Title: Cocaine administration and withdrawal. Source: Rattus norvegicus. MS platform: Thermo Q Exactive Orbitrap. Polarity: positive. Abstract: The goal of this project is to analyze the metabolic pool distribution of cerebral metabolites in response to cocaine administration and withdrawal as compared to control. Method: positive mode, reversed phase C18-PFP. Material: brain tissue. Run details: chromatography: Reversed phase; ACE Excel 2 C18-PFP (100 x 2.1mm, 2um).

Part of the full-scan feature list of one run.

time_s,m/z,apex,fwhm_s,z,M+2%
266,620.2,4.8e4,2,1,26
266,469.7,3.7e4,2,-,-
266,627.6,3.2e4,3,-,-
266,614.4,4.0e4,2,-,-
267,640.6,1.2e5,1,-,-
267,485.0,1.1e5,2,-,-
267,486.3,9.0e4,3,1,-
267,642.2,5.2e4,2,-,-
267,634.9,5.0e4,3,-,-
267,988.8,4.9e4,6,-,-
267,635.7,3.6e4,2,-,-
267,95.4,3.5e4,3,-,-
267,230.2,3.2e4,3,-,-
268,643.7,4.0e4,2,-,-
268,493.0,3.9e4,1,1,-
268,496.0,1.2e5,3,1,-
268,655.3,1.1e5,2,1,-
268,330.1,4.0e4,12,-,-
269,839.9,5.1e4,3,-,-
269,502.7,4.3e4,2,-,-
269,490.0,3.9e4,2,-,-
269,498.4,3.4e4,3,-,-
269,507.1,1.5e5,2,1,25
269,670.0,8.3e4,2,-,-
269,290.2,7.4e4,2,-,-
269,503.7,4.5e4,3,-,-
269,944.1,4.0e4,3,1,-
269,964.2,3.2e4,2,-,-
269,518.1,1.4e5,2,1,-
269,684.5,1.0e5,2,-,-
269,951.7,9.4e4,3,1,-
269,946.4,7.8e4,2,1,-
269,873.1,7.4e4,3,1,-
269,944.6,7.2e4,2,1,-
269,876.9,7.0e4,3,1,-
269,995.2,6.2e4,3,1,-
269,850.9,4.6e4,2,1,-
269,885.8,4.3e4,4,-,-
269,957.3,4.2e4,2,-,-
269,933.4,3.6e4,3,-,-
269,500.9,3.4e4,4,-,-
270,952.1,7.5e4,3,1,-
270,878.7,6.6e4,3,-,-
270,520.5,5.8e4,3,-,-
270,513.7,5.7e4,3,-,-
270,938.5,4.7e4,2,1,-
270,515.7,4.0e4,3,-,-
270,803.6,9.8e4,3,-,-
270,884.4,9.8e4,3,-,-
270,798.0,8.9e4,2,-,-
270,809.1,8.0e4,3,1,-
270,886.4,7.8e4,3,1,-
270,880.7,4.1e4,3,1,-
270,528.5,3.6e4,3,-,-
270,888.8,3.6e4,4,-,-
270,891.9,3.6e4,2,-,-
270,819.1,3.5e4,3,-,-
270,894.8,3.3e4,2,-,-
271,529.1,1.2e5,3,1,29
271,247.2,1.2e5,2,-,-
271,883.6,5.9e4,3,1,-
271,699.2,5.8e4,2,-,-
271,876.5,4.7e4,3,-,-
271,524.6,4.6e4,3,-,-
271,516.3,4.2e4,2,-,-
271,512.0,4.2e4,1,-,-
271,283.9,4.2e4,3,-,-
271,514.3,3.6e4,2,-,-
271,522.5,3.3e4,4,-,-
271,449.6,8.2e4,3,1,-
271,535.7,6.3e4,2,-,-
271,525.2,4.7e4,4,-,-
272,208.2,1.5e5,2,-,-
272,713.9,6.7e4,2,-,-
272,536.3,5.0e4,2,-,-
272,232.1,4.3e4,4,-,-
272,449.2,4.3e4,3,-,-
272,551.0,1.4e5,2,1,25
272,210.2,1.3e5,2,-,-
272,200.2,7.6e4,3,-,-
272,231.2,6.4e4,2,-,-
272,533.9,5.9e4,3,-,-
272,542.6,5.3e4,2,1,-
272,433.9,4.8e4,2,-,-
272,538.0,4.5e4,2,1,-
272,134.2,4.2e4,3,-,-
272,541.1,4.7e4,4,-,-
272,546.6,3.5e4,3,-,-
273,562.1,1.6e5,2,1,-
273,558.7,6.3e4,2,-,-
273,743.3,6.3e4,2,1,-
273,728.8,5.9e4,2,1,-
273,322.3,3.7e4,3,-,-
273,549.1,5.8e4,3,1,-
273,568.8,5.2e4,3,-,-
273,544.8,4.4e4,2,-,-
274,332.0,5.2e4,2,-,-
274,268.2,4.1e4,5,-,-
274,758.1,4.0e4,2,-,-
274,315.2,3.8e4,3,-,-
274,331.0,1.0e5,2,-,-
274,314.2,6.2e4,2,-,-
274,564.6,4.6e4,4,1,-
274,330.0,3.4e4,3,-,-
274,584.0,1.2e5,2,-,-
274,772.7,4.4e4,3,-,-
274,566.8,4.2e4,2,1,-
274,255.2,3.3e4,2,-,-
274,470.8,3.3e4,2,-,-
275,889.7,1.5e5,2,1,-
275,192.2,1.2e5,2,-,-
275,895.8,1.0e5,2,1,-
275,895.0,9.5e4,3,-,-
275,909.9,6.3e4,2,1,-
275,591.2,5.1e4,2,1,-
275,586.5,5.1e4,3,1,-
275,581.9,4.9e4,4,-,-
275,787.4,4.9e4,2,-,-
275,596.4,4.9e4,2,-,-
275,904.3,4.8e4,3,1,-
275,902.2,4.1e4,4,1,-
275,261.2,4.1e4,5,-,-
275,580.7,3.8e4,2,-,-
275,578.0,3.6e4,2,-,-
275,480.6,3.2e4,3,-,-
275,590.5,6.6e4,3,-,-
275,890.3,4.5e4,4,1,-
275,479.9,4.0e4,2,-,-
275,902.6,3.6e4,3,1,-
275,588.9,3.3e4,2,-,-
275,193.2,3.3e4,11,-,-
275,448.3,3.2e4,6,-,-
275,582.9,3.2e4,2,-,-
276,95.7,1.0e5,9,-,-
276,601.8,6.7e4,3,1,-
276,597.5,4.9e4,3,-,-
276,593.1,4.0e4,3,-,-
276,617.2,1.3e5,2,1,19
276,408.3,1.1e5,2,1,15
276,488.6,4.8e4,3,-,-
276,607.8,4.2e4,2,-,-
276,608.6,4.2e4,2,1,-
276,604.2,3.9e4,2,-,-
276,600.0,3.5e4,2,-,-
276,612.8,3.3e4,2,-,-
277,628.0,8.8e4,3,-,-
277,497.3,7.2e4,2,-,-
277,498.4,5.4e4,3,-,-
277,211.1,3.7e4,6,-,-
277,624.4,3.7e4,3,1,-
277,628.1,1.2e5,3,1,-
277,506.2,1.0e5,2,-,-
277,499.4,3.7e4,2,-,-
277,515.1,9.6e4,2,-,-
277,638.9,8.7e4,2,-,-
277,174.3,4.4e4,27,-,-
277,630.5,4.3e4,2,-,-
277,508.1,3.6e4,3,-,-
277,511.4,3.2e4,3,-,-
278,650.1,1.0e5,2,1,-
278,516.1,7.5e4,2,-,-
278,268.9,7.4e4,3,-,-
278,317.3,5.9e4,3,-,-
278,520.4,5.1e4,2,-,-
278,517.0,5.1e4,2,1,-
278,241.1,4.6e4,3,-,-
278,637.3,3.7e4,3,-,-
278,512.0,3.6e4,2,-,-
278,641.5,3.4e4,3,-,-
278,389.2,3.2e4,2,-,-
278,523.8,1.2e5,2,1,-
278,208.0,1.2e5,3,-,-
278,191.2,5.8e4,3,-,-
278,213.1,4.8e4,7,-,-
278,316.2,4.5e4,2,-,-
278,245.1,3.7e4,3,-,-
278,645.7,3.5e4,2,-,-
278,176.2,3.5e4,22,-,-
278,510.0,3.3e4,4,-,-
278,518.5,3.3e4,4,1,-
278,521.2,3.3e4,2,-,-
279,96.2,1.5e5,6,-,-
279,177.1,1.1e5,3,-,-
279,204.9,9.4e4,42,-,-
279,222.3,5.9e4,3,-,-
279,656.7,5.1e4,1,-,-
279,525.7,4.9e4,2,-,-
279,662.4,4.9e4,2,-,-
279,529.3,4.9e4,3,-,-
279,522.2,4.1e4,3,-,-
279,509.4,3.3e4,4,-,-
279,672.1,8.3e4,3,1,-
279,538.0,7.9e4,2,-,-
279,663.4,5.8e4,2,1,-
279,534.6,5.8e4,2,-,-
279,527.5,5.3e4,2,-,-
279,659.0,4.3e4,3,-,-
279,394.4,3.3e4,3,-,-
280,551.0,9.6e4,3,-,-
280,683.2,8.7e4,3,1,-
280,546.7,7.8e4,3,-,-
280,175.0,5.4e4,48,-,-
280,536.2,4.4e4,3,-,-
280,674.5,4.3e4,2,1,-
280,670.5,4.0e4,2,-,-
280,678.9,3.4e4,2,-,-
280,550.2,1.4e5,3,-,-
280,558.9,1.2e5,2,-,-
280,552.0,7.0e4,2,1,-
280,548.7,5.2e4,2,-,-
280,543.4,5.0e4,2,-,-
280,536.6,3.8e4,3,-,-
280,683.8,3.3e4,3,-,-
280,694.3,6.4e4,3,-,-
280,555.6,5.1e4,3,-,-
280,560.9,4.4e4,3,-,-
280,689.8,3.3e4,2,1,-
281,564.3,7.7e4,2,-,-
281,705.1,7.6e4,2,-,-
281,560.2,5.1e4,3,-,-
281,565.4,5.0e4,2,-,-
281,700.8,4.5e4,2,1,-
281,556.7,3.7e4,1,-,-
281,573.1,9.4e4,2,1,-
281,569.7,7.9e4,2,-,-
281,716.2,7.1e4,2,1,-
281,566.4,6.7e4,2,-,-
281,711.8,4.5e4,2,-,-
281,562.8,4.2e4,3,-,-
281,553.9,3.5e4,3,-,-
282,582.0,9.3e4,2,1,-
282,578.6,7.3e4,3,-,-
282,571.7,6.0e4,3,-,-
282,727.3,5.3e4,2,-,-
282,575.0,5.1e4,2,-,-
282,722.8,3.7e4,2,-,-
282,586.2,1.1e5,3,-,-
282,590.7,8.8e4,2,1,-
282,738.2,7.9e4,2,-,-
282,580.5,5.4e4,2,-,-
282,584.1,5.0e4,3,-,-
282,499.0,4.5e4,2,-,-
282,588.1,3.8e4,3,-,-
282,488.3,3.6e4,3,-,-
283,587.3,7.4e4,2,1,-
283,599.5,7.3e4,2,1,-
283,498.2,6.5e4,2,-,-
283,749.3,6.0e4,2,-,-
283,592.7,5.3e4,2,-,-
283,500.2,4.7e4,4,-,-
283,740.5,3.4e4,2,-,-
283,596.2,8.3e4,3,-,-
283,605.1,7.9e4,2,1,-
283,608.3,7.1e4,3,-,-
283,513.6,6.8e4,3,1,-
283,505.5,6.4e4,2,-,-
283,589.3,6.2e4,2,-,-
283,601.0,4.9e4,2,-,-
283,751.5,4.3e4,1,-,-
283,761.4,4.2e4,2,1,-
283,611.8,1.3e5,3,-,-
283,613.8,1.0e5,2,1,-
283,512.9,9.1e4,3,-,-
283,606.9,6.5e4,2,-,-
283,520.0,6.5e4,2,-,-
283,601.9,6.3e4,2,-,-
283,617.6,6.0e4,3,-,-
283,510.4,4.6e4,3,-,-
283,503.3,4.0e4,2,1,-
284,621.7,1.2e5,2,-,-
284,626.0,1.1e5,2,-,-
284,521.3,6.9e4,3,1,-
284,610.4,6.8e4,2,1,-
284,619.1,6.8e4,2,-,-
284,525.4,6.7e4,2,-,-
284,771.2,5.7e4,2,1,-
284,155.1,5.1e4,80,-,-
284,638.2,1.6e5,2,-,-
284,520.7,1.4e5,3,-,-
284,528.5,1.1e5,2,1,-
284,242.3,9.8e4,2,-,-
284,624.7,7.9e4,3,-,-
284,261.1,7.4e4,2,-,-
284,631.4,7.4e4,4,-,-
284,782.1,6.5e4,2,1,-
284,615.7,5.7e4,2,-,-
284,316.2,5.3e4,2,-,-
284,270.2,5.0e4,2,-,-
284,628.4,4.7e4,3,-,-
284,530.3,4.1e4,2,-,-
284,241.2,3.8e4,5,-,-
284,518.3,3.3e4,2,-,-
284,298.1,3.2e4,3,-,-
285,536.0,1.1e5,3,1,-
285,534.8,1.0e5,3,-,-
285,636.6,7.3e4,2,-,-
285,640.1,6.8e4,2,1,-
285,634.6,6.8e4,2,1,-
285,524.8,5.9e4,3,-,-
285,188.1,5.4e4,3,-,-
285,526.1,4.1e4,2,-,-
285,627.9,3.6e4,2,-,-
285,794.3,3.6e4,2,-,-
285,647.1,1.5e5,2,-,-
285,535.7,8.8e4,3,-,-
285,539.3,7.3e4,2,-,-
285,240.2,7.2e4,3,-,-
285,642.1,7.1e4,2,1,-
285,533.4,6.9e4,2,-,-
285,649.0,6.7e4,3,-,-
285,260.1,6.3e4,2,-,-
285,532.3,5.9e4,2,-,-
285,804.2,4.2e4,2,-,-
285,643.7,4.2e4,3,-,-
285,645.1,4.1e4,3,-,-
285,542.3,1.3e5,3,-,-
285,549.6,1.3e5,2,-,-
285,550.4,1.1e5,2,-,-
285,244.2,8.7e4,2,-,-
285,657.0,8.1e4,3,1,-
285,551.3,7.3e4,2,1,-
285,560.8,3.3e4,3,-,-
286,556.9,1.3e5,2,-,-
286,664.7,1.0e5,3,-,-
286,558.0,9.7e4,3,1,-
286,661.3,7.4e4,2,1,-
286,546.8,5.9e4,3,-,-
286,666.9,4.2e4,2,-,-
286,562.2,3.9e4,3,-,-
286,663.0,3.8e4,3,-,-
286,660.0,3.8e4,3,-,-
286,669.9,3.4e4,2,-,-
286,545.7,3.2e4,3,-,-
286,571.6,1.1e5,2,1,-
286,564.3,9.0e4,3,-,-
286,565.1,7.6e4,2,-,-
286,557.6,7.6e4,3,1,-
286,379.1,7.2e4,3,1,-
286,673.5,6.8e4,2,-,-
286,395.4,6.5e4,3,-,-
286,682.1,6.0e4,2,-,-
286,566.2,5.1e4,3,1,-
286,194.2,5.0e4,14,-,-
286,272.1,4.9e4,5,-,-
286,554.2,4.5e4,3,-,-
286,555.3,4.2e4,3,-,-
286,401.4,4.1e4,3,-,-
286,573.3,3.6e4,2,-,-
286,568.3,3.6e4,3,-,-
287,579.0,6.8e4,2,-,-
287,579.8,6.8e4,2,1,-
287,426.0,4.6e4,2,-,-
287,691.0,4.5e4,2,-,-
287,568.8,4.3e4,3,-,-
287,561.5,4.2e4,3,-,-
287,577.4,3.7e4,2,-,-
287,684.2,3.3e4,1,-,-
287,566.6,3.3e4,3,-,-
287,593.2,6.2e4,2,-,-
287,587.3,5.3e4,3,-,-
287,692.1,3.4e4,3,-,-
287,699.8,3.4e4,3,-,-
288,228.2,1.4e5,3,-,-
288,282.3,4.0e4,6,-,-
288,338.0,6.1e4,2,-,-
289,116.2,1.5e5,188,-,-
289,244.1,5.9e4,2,-,-
290,409.1,7.9e4,3,1,-
290,207.1,1.1e5,3,-,-
290,187.0,9.7e4,55,-,-
290,303.2,3.4e4,7,-,-
291,318.2,3.9e4,5,-,-
291,398.1,3.6e4,5,-,-
291,408.4,3.2e4,3,-,-
291,208.2,4.7e4,6,-,-
292,242.1,5.6e4,3,-,-
292,219.1,5.7e4,2,-,-
292,348.1,4.3e4,4,-,-
293,214.3,3.8e4,3,-,-
293,849.9,3.6e4,3,-,-
293,284.1,5.1e4,2,-,-
293,206.2,6.1e4,7,-,-
294,288.4,4.3e4,6,-,-
294,570.4,4.3e4,2,-,-
294,172.3,6.6e4,3,-,-
295,345.8,8.0e4,2,-,-
295,329.0,6.3e4,3,-,-
295,230.1,4.7e4,3,-,-
296,343.6,7.3e4,2,-,-
296,349.2,3.7e4,3,-,-
296,310.3,5.2e4,4,-,-
296,405.4,4.9e4,3,-,-
296,406.4,4.2e4,3,1,-
296,377.0,3.2e4,3,-,-
296,253.1,8.8e4,3,-,-
296,376.1,4.5e4,3,-,-
296,292.5,3.6e4,3,-,-
296,414.3,3.5e4,3,-,-
296,273.1,3.4e4,6,-,-
296,275.1,3.3e4,13,-,-
